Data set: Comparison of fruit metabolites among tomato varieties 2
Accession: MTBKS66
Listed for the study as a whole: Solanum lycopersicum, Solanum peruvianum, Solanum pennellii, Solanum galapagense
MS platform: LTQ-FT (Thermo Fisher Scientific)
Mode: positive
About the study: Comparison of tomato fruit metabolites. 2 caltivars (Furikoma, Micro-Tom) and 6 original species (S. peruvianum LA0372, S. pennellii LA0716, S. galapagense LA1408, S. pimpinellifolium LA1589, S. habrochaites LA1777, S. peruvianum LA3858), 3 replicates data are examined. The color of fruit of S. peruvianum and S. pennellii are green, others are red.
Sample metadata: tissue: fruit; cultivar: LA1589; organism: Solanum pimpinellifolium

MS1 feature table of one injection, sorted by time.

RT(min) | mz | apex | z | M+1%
21.69 | 342.134 | 1.0e5 | - | -
21.85 | 378.036 | 3.2e5 | - | -
21.90 | 316.118 | 3.1e5 | 1 | 15
21.98 | 537.124 | 5.8e5 | 1 | 23
22.01 | 433.113 | 1.1e5 | - | -
22.03 | 1092.563 | 1.1e5 | 1 | 68
22.03 | 546.784 | 9.6e4 | 2 | 62
22.06 | 235.181 | 3.4e5 | - | -
22.13 | 235.181 | 3.6e5 | 1 | 14
22.16 | 609.282 | 3.2e5 | - | -
22.19 | 376.039 | 3.8e5 | 1 | 15
22.24 | 1034.559 | 6.1e5 | 1 | 52
22.24 | 578.407 | 3.5e5 | 1 | 36
22.24 | 517.782 | 3.4e5 | 2 | 56
22.36 | 435.130 | 4.3e6 | 1 | 21
22.36 | 435.124 | 7.6e5 | 1 | 15
22.36 | 869.230 | 1.3e5 | 1 | 37
22.39 | 869.255 | 1.8e6 | 1 | 46
22.42 | 956.447 | 2.1e5 | 2 | 99
22.45 | 765.559 | 3.4e5 | - | -
22.45 | 765.759 | 3.3e5 | - | -
22.45 | 765.359 | 3.1e5 | 1 | 21
22.45 | 683.188 | 3.0e5 | 1 | 24
22.45 | 956.697 | 2.9e5 | - | -
22.45 | 765.960 | 2.1e5 | - | -
22.45 | 765.159 | 1.7e5 | 1 | 72
22.45 | 957.197 | 1.5e5 | - | -
22.48 | 235.181 | 3.4e5 | 1 | 13
22.48 | 743.139 | 1.1e5 | - | -
22.48 | 928.176 | 1.0e5 | - | -
22.48 | 834.387 | 9.5e4 | - | -
22.48 | 834.587 | 9.4e4 | - | -
22.54 | 330.134 | 2.3e5 | - | -
22.54 | 451.125 | 1.6e5 | 1 | 16
22.59 | 808.768 | 1.5e5 | - | -
22.59 | 808.568 | 1.1e5 | - | -
22.65 | 465.140 | 1.7e5 | 1 | 17
22.65 | 683.184 | 1.6e5 | - | -
22.65 | 567.172 | 9.5e4 | - | -
22.69 | 235.181 | 3.3e5 | - | -
22.75 | 378.036 | 3.8e5 | - | -
22.75 | 969.401 | 1.9e5 | 1 | 52
22.87 | 376.039 | 4.0e5 | - | -
22.90 | 342.134 | 4.6e5 | - | -
22.92 | 457.207 | 7.6e5 | 1 | 21
22.92 | 378.036 | 3.8e5 | - | -
22.92 | 457.201 | 9.9e4 | 1 | 19
23.01 | 1048.572 | 2.6e5 | 1 | 58
23.01 | 592.422 | 1.4e5 | - | -
23.01 | 524.789 | 1.3e5 | 2 | 53
23.04 | 609.283 | 3.3e5 | 1 | 35
23.04 | 810.418 | 2.0e5 | 1 | 41
23.04 | 380.033 | 1.1e5 | - | -
23.12 | 679.301 | 2.2e5 | 1 | 27
23.21 | 1093.716 | 4.4e5 | - | -
23.24 | 1093.251 | 5.3e6 | 2 | 77
23.24 | 1092.980 | 1.8e6 | - | -
23.24 | 1092.748 | 1.1e6 | - | -
23.24 | 1456.682 | 2.8e5 | 3 | 255
23.24 | 1457.628 | 1.9e5 | - | -
23.24 | 1457.298 | 1.7e5 | - | -
23.24 | 1456.961 | 1.3e5 | 1 | 115
23.27 | 1093.003 | 3.6e6 | 2 | 150
23.27 | 1093.966 | 3.3e5 | - | -
23.27 | 142.098 | 1.6e5 | - | -
23.30 | 1201.788 | 1.8e5 | - | -
23.30 | 1201.538 | 1.2e5 | 1 | 44
23.32 | 378.038 | 2.8e5 | 1 | 16
23.35 | 235.181 | 3.3e5 | 1 | 15
23.35 | 1107.467 | 1.4e5 | 2 | 69
23.35 | 142.098 | 1.0e5 | - | -
23.38 | 1107.504 | 1.8e6 | 2 | 74
23.38 | 1107.254 | 1.4e6 | 2 | 128
23.38 | 1107.007 | 4.7e5 | - | -
23.38 | 1216.543 | 1.3e5 | - | -
23.38 | 1215.791 | 1.0e5 | 2 | 132
23.43 | 435.129 | 2.6e6 | 1 | 22
23.43 | 869.255 | 1.2e5 | - | -
23.46 | 679.300 | 1.0e6 | 1 | 36
23.46 | 435.123 | 3.9e5 | 1 | 20
23.48 | 955.257 | 4.8e5 | 1 | 47
23.53 | 521.129 | 5.3e6 | 1 | 20
23.53 | 521.121 | 7.9e5 | 1 | 26
23.53 | 1041.257 | 7.9e5 | 1 | 54
23.56 | 1164.046 | 1.1e5 | 2 | 83
23.62 | 235.181 | 3.2e5 | 1 | 15
23.67 | 235.181 | 3.5e5 | 1 | 13
23.67 | 703.319 | 1.3e5 | 1 | 34
23.77 | 551.140 | 3.8e5 | 1 | 26
23.77 | 300.123 | 2.7e5 | 1 | 17
23.80 | 300.123 | 2.5e5 | 1 | 18
23.88 | 521.129 | 6.1e5 | 1 | 22
23.96 | 235.181 | 3.5e5 | - | -
24.03 | 376.039 | 3.8e5 | 1 | 17
24.03 | 539.155 | 1.0e5 | 1 | 30
24.06 | 235.180 | 3.8e5 | - | -
24.12 | 235.181 | 3.5e5 | - | -
24.12 | 380.033 | 1.2e5 | - | -
24.18 | 378.036 | 3.5e5 | - | -
24.21 | 330.134 | 3.6e5 | - | -
24.35 | 521.129 | 3.6e5 | 1 | 23
24.50 | 235.181 | 3.7e5 | - | -
24.57 | 235.180 | 3.7e5 | - | -
24.63 | 235.181 | 3.5e5 | - | -
24.67 | 376.038 | 4.3e5 | - | -
24.80 | 235.181 | 3.6e5 | - | -
24.80 | 380.032 | 1.2e5 | 1 | 19
24.85 | 807.345 | 2.6e5 | 1 | 48
24.97 | 235.181 | 3.4e5 | - | -
25.03 | 224.186 | 1.4e5 | 1 | 10
25.06 | 235.180 | 3.7e5 | - | -
25.06 | 207.159 | 1.0e5 | 1 | 11
25.18 | 807.344 | 1.4e6 | 1 | 43
25.50 | 235.180 | 3.7e5 | 1 | 15
25.76 | 284.128 | 3.3e5 | 1 | 15
25.79 | 380.032 | 1.2e5 | - | -
25.87 | 235.180 | 3.8e5 | 1 | 13
26.04 | 380.032 | 1.2e5 | - | -
26.07 | 235.180 | 3.7e5 | - | -
26.17 | 235.181 | 3.5e5 | - | -
26.17 | 314.139 | 1.8e5 | 1 | 18
26.20 | 380.033 | 1.2e5 | - | -
26.42 | 541.264 | 3.6e5 | 1 | 27
26.77 | 235.180 | 3.8e5 | - | -
26.84 | 235.181 | 3.5e5 | - | -
27.03 | 235.180 | 3.8e5 | - | -
27.03 | 380.032 | 1.3e5 | - | -
27.17 | 581.165 | 1.9e5 | 1 | 32
27.21 | 380.033 | 1.1e5 | - | -
27.21 | 641.186 | 1.1e5 | 1 | 25
27.28 | 235.181 | 3.5e5 | - | -
27.71 | 235.181 | 3.7e5 | 1 | 13
27.90 | 235.180 | 3.8e5 | - | -
28.04 | 235.181 | 3.4e5 | 1 | 17
28.21 | 235.180 | 3.6e5 | - | -
28.30 | 273.071 | 1.5e5 | 1 | 10
28.33 | 273.075 | 4.1e6 | 1 | 1
28.33 | 274.079 | 5.4e5 | 1 | 6
28.41 | 235.180 | 3.4e5 | - | -
29.14 | 235.181 | 3.2e5 | 1 | 19
29.20 | 235.180 | 3.8e5 | 1 | 16
29.20 | 273.076 | 1.8e5 | 1 | 15
29.74 | 380.033 | 1.2e5 | 1 | 19
29.78 | 235.180 | 3.6e5 | 1 | 15
30.04 | 235.180 | 4.1e5 | 1 | 13
30.19 | 235.181 | 3.7e5 | - | -
30.36 | 316.284 | 7.2e5 | 1 | 19
30.45 | 235.180 | 3.8e5 | - | -
30.60 | 235.180 | 3.9e5 | - | -
30.74 | 235.180 | 3.8e5 | - | -
30.81 | 235.180 | 4.2e5 | 1 | 14
31.32 | 380.033 | 1.1e5 | - | -
31.45 | 318.300 | 2.0e6 | 1 | 17
31.64 | 235.180 | 5.0e5 | 1 | 12
32.04 | 380.032 | 1.4e5 | 1 | 14
32.32 | 235.180 | 4.4e5 | 1 | 16
32.67 | 235.181 | 3.9e5 | - | -
33.18 | 235.180 | 4.9e5 | - | -
33.22 | 811.417 | 1.0e5 | - | -
33.29 | 380.032 | 1.5e5 | - | -
33.63 | 235.181 | 4.6e5 | 1 | 15
33.84 | 540.612 | 9.8e4 | - | -
33.87 | 235.180 | 4.7e5 | 1 | 14
34.06 | 387.180 | 1.3e5 | 1 | 20
34.12 | 266.233 | 4.8e5 | 1 | 13
34.12 | 376.039 | 4.5e5 | - | -
34.12 | 249.206 | 4.2e5 | 1 | 12
34.21 | 235.180 | 4.6e5 | 1 | 15
34.24 | 266.233 | 3.2e5 | - | -
34.29 | 249.206 | 2.0e5 | - | -
34.32 | 253.085 | 8.6e5 | - | -
34.32 | 235.181 | 4.1e5 | - | -
34.46 | 253.085 | 8.4e6 | 1 | 15
34.46 | 505.164 | 1.6e6 | 1 | 31
34.46 | 294.112 | 1.1e5 | - | -
34.49 | 380.032 | 1.5e5 | 1 | 16
34.49 | 266.233 | 9.3e4 | - | -
34.55 | 254.089 | 6.1e5 | - | -
34.61 | 249.206 | 1.0e5 | - | -
34.66 | 235.180 | 5.3e5 | - | -
34.75 | 253.086 | 1.7e5 | - | -
34.84 | 380.032 | 1.6e5 | - | -
35.10 | 376.038 | 5.8e5 | - | -
35.10 | 235.180 | 5.1e5 | - | -
35.35 | 235.180 | 5.3e5 | 1 | 14
35.48 | 376.039 | 5.2e5 | - | -
35.51 | 235.181 | 5.0e5 | - | -
35.61 | 235.181 | 5.1e5 | - | -
35.67 | 235.180 | 5.1e5 | 1 | 15
35.71 | 378.035 | 5.6e5 | - | -
35.84 | 376.039 | 5.2e5 | 1 | 15
35.96 | 518.325 | 1.3e5 | 1 | 25
36.15 | 235.181 | 5.3e5 | 1 | 15
36.23 | 376.038 | 5.3e5 | - | -
36.26 | 327.008 | 1.2e5 | 1 | 9
36.34 | 235.181 | 5.1e5 | - | -
36.40 | 235.180 | 5.6e5 | - | -
36.51 | 376.039 | 5.3e5 | 1 | 16
36.54 | 235.180 | 5.6e5 | 1 | 1
36.63 | 518.325 | 1.1e5 | 1 | 24
